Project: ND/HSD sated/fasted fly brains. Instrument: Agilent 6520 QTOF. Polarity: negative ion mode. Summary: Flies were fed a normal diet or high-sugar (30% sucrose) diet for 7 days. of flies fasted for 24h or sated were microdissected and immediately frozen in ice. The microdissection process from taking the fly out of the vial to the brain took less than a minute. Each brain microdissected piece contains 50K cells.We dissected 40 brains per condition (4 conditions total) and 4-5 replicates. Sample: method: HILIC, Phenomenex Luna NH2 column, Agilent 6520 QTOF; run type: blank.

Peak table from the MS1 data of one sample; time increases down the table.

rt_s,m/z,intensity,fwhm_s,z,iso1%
1731,312.982,8.4e2,38,-,-
1731,544.846,7.6e2,96,-,-
1731,516.854,5.7e2,6,-,-
1732,194.903,9.4e2,12,-,-
1732,614.784,6.8e2,38,-,-
1732,117.000,6.5e2,24,-,-
1733,807.988,7.8e2,49,-,-
1734,152.931,8.2e2,40,-,-
1734,293.177,8.1e2,47,-,-
1734,275.105,7.8e2,24,-,-
1734,761.764,6.4e2,36,-,-
1735,516.800,9.1e2,16,-,-
1735,432.834,5.5e2,23,-,-
1737,501.838,1.3e3,55,-,-
1737,364.888,9.5e2,21,-,-
1737,538.948,7.7e2,117,-,-
1737,134.973,6.0e2,41,-,-
1738,176.931,8.6e2,17,-,-
1738,701.800,6.8e2,7,-,-
1738,276.879,6.7e2,27,-,-
1738,195.037,5.5e2,9,-,-
1739,657.793,1.2e3,61,-,-
1739,233.043,8.4e2,18,-,-
1739,374.857,6.8e2,14,-,-
1740,691.977,1.2e3,71,-,-
1740,521.842,5.6e2,14,-,-
1741,195.033,8.2e2,58,-,-
1741,623.822,6.4e2,77,-,-
1741,881.028,5.9e2,48,-,-
1742,212.916,8.7e2,32,-,-
1742,366.891,5.9e2,8,-,-
1743,247.043,7.8e2,7,-,-
1743,516.820,6.8e2,8,-,-
1743,630.802,5.6e2,9,-,-
1744,716.760,6.7e2,39,-,-
1744,330.849,6.6e2,21,-,-
1744,297.029,5.8e2,17,-,-
1745,596.811,1.2e3,11,-,-
1746,314.905,1.3e3,12,-,-
1746,759.770,6.7e2,35,-,-
1746,706.992,6.4e2,46,-,-
1746,350.915,6.2e2,18,-,-
1746,340.887,6.1e2,17,-,-
1747,314.901,1.2e3,16,-,-
1749,194.903,1.2e3,7,-,-
1749,196.903,1.0e3,19,-,-
1749,614.784,5.6e2,18,-,-
1750,319.886,7.9e2,48,-,-
1750,199.170,7.5e2,20,-,-
1750,605.998,6.8e2,18,-,-
1750,176.929,6.0e2,34,-,-
1750,355.999,5.9e2,10,-,-
1751,364.890,1.1e3,46,-,-
1751,426.078,7.1e2,18,-,-
1751,699.804,5.5e2,15,-,-
1752,596.814,1.3e3,30,-,-
1752,379.909,1.2e3,121,-,-
1752,235.183,9.1e2,13,-,-
1752,254.908,6.8e2,7,-,-
1752,112.986,6.5e2,6,-,-
1752,417.072,6.4e2,44,-,-
1753,330.982,8.0e2,27,-,-
1756,968.992,6.6e2,12,-,-
1757,597.814,6.8e2,36,-,-
1757,291.089,5.8e2,6,-,-
1758,227.200,6.8e2,22,-,-
1758,734.776,6.1e2,14,-,-
1758,195.030,5.5e2,8,-,-
1759,700.797,8.1e2,32,1,68
1759,658.792,7.2e2,12,-,-
1759,198.950,6.3e2,9,-,-
1759,561.811,6.0e2,16,-,-
1759,135.972,5.9e2,10,-,-
1759,709.942,5.7e2,18,-,-
1760,194.902,9.6e2,7,-,-
1760,330.992,7.8e2,6,-,-
1760,538.803,5.6e2,39,-,-
1760,241.217,5.4e2,69,-,-
1761,640.779,6.8e2,89,-,-
1761,129.091,5.8e2,37,-,-
1761,1016.990,5.8e2,22,-,-
1762,374.852,8.4e2,32,-,-
1763,516.801,7.2e2,5,-,-
1763,205.158,6.4e2,16,-,-
1763,366.888,5.5e2,34,-,-
1764,339.899,1.1e3,7,-,-
1764,655.792,8.3e2,52,-,-
1764,268.158,5.9e2,22,-,-
1765,196.906,1.1e3,8,-,-
1765,275.881,6.4e2,4,-,-
1766,209.068,8.7e2,41,-,-
1767,212.912,9.2e2,18,-,-
1767,289.910,5.5e2,20,-,-
1768,434.970,1.3e3,253,-,-
1768,94.981,6.1e2,32,-,-
1768,380.974,5.8e2,19,-,-
1769,120.038,1.0e3,27,-,-
1769,312.986,9.7e2,11,-,-
1769,622.817,9.6e2,8,-,-
1770,150.936,1.3e3,24,-,-
1770,235.182,9.3e2,32,-,-
1770,152.931,7.5e2,29,-,-
1770,272.878,7.4e2,15,-,-
1770,621.825,7.0e2,46,-,-
1770,606.000,5.8e2,27,-,-
1770,291.093,5.6e2,13,-,-
1771,314.904,1.3e3,29,-,-
1771,174.057,7.8e2,48,-,-
1771,380.968,6.9e2,6,-,-
1771,538.941,6.1e2,8,1,41
1771,275.879,5.9e2,20,-,-
1772,639.781,1.1e3,61,-,-
1772,247.046,9.0e2,16,-,-
1772,275.107,8.3e2,25,-,-
1772,581.809,7.0e2,12,-,-
1773,177.041,1.3e3,87,-,-
1773,312.981,8.1e2,9,-,-
1773,595.794,7.1e2,14,-,-
1774,196.902,1.3e3,7,-,-
1774,413.873,1.2e3,14,-,-
1774,593.780,5.6e2,43,-,-
1774,116.999,5.6e2,22,-,-
1775,212.915,8.3e2,9,-,-
1775,254.906,8.2e2,20,-,-
1775,280.983,6.7e2,14,-,-
1777,253.022,1.2e3,10,-,-
1777,356.996,1.2e3,13,-,-
1777,442.870,1.0e3,54,-,-
1777,141.017,7.8e2,36,-,-
1777,211.064,5.5e2,39,-,-
1778,658.790,8.7e2,59,-,-
1778,381.905,6.4e2,30,-,-
1779,357.996,6.1e2,24,-,-
1780,983.997,1.2e3,88,-,-
1780,958.974,7.3e2,45,-,-
1781,312.986,9.8e2,8,-,-
1781,196.904,9.7e2,21,-,-
1781,374.857,8.4e2,18,-,-
1782,417.073,8.4e2,51,-,-
1782,353.858,8.3e2,58,-,-
1782,293.175,7.1e2,49,-,-
1782,538.947,6.9e2,58,-,-
1782,345.010,6.5e2,19,-,-
1782,337.064,5.7e2,7,-,-
1783,760.774,6.3e2,16,-,-
1784,194.901,1.2e3,14,-,-
1784,233.044,1.1e3,58,-,-
1784,554.818,8.0e2,27,-,-
1784,330.984,6.9e2,8,-,-
1784,350.916,5.5e2,8,-,-
1785,413.823,1.1e3,14,-,-
1785,640.784,7.8e2,27,-,-
1785,614.786,5.7e2,17,-,-
1786,176.927,6.2e2,9,-,-
1787,596.811,1.0e3,16,-,-
1787,198.953,8.1e2,16,-,-
1787,312.981,7.1e2,14,-,-
1787,706.988,7.0e2,18,-,-
1787,630.787,5.5e2,11,-,-
1788,199.170,6.6e2,46,-,-
1789,595.791,7.9e2,14,-,-
1789,313.907,7.4e2,50,-,-
1789,345.007,7.3e2,17,-,-
1791,416.872,1.1e3,57,-,-
1792,413.874,1.3e3,10,-,-
1792,150.933,7.6e2,10,-,-
1793,314.900,9.8e2,20,-,-
1793,287.915,7.5e2,6,-,-
1793,538.806,5.8e2,10,-,-
1794,260.921,1.0e3,12,-,-
1794,374.852,7.1e2,16,-,-
1796,177.040,1.3e3,54,-,-
1796,434.976,8.1e2,9,-,-
1796,371.870,6.7e2,15,-,-
1796,317.889,5.9e2,37,-,-
1797,478.840,7.1e2,27,-,-
1798,501.838,1.2e3,107,-,-
1798,354.854,7.8e2,35,-,-
1798,319.886,6.3e2,37,-,-
1798,400.861,6.1e2,55,-,-
1799,247.044,1.0e3,27,-,-
1799,209.067,8.9e2,14,-,-
1799,275.882,7.5e2,43,-,-
1799,448.986,6.4e2,60,-,-
1799,198.954,5.5e2,16,-,-
1800,275.108,6.2e2,32,-,-
1801,968.999,9.6e2,107,-,-
1801,312.985,7.9e2,5,-,-
1801,706.999,6.8e2,17,-,-
1801,700.791,6.7e2,6,-,-
1801,320.885,5.9e2,42,-,-
1802,260.917,8.8e2,19,-,-
1803,490.801,9.0e2,34,-,-
1803,337.063,6.1e2,43,-,-
1804,150.936,1.1e3,32,-,-
1804,1016.989,6.1e2,26,-,-
1805,138.935,8.3e2,59,-,-
1805,330.985,5.6e2,35,-,-
1806,235.180,9.4e2,11,-,-
1806,459.830,5.9e2,29,-,-
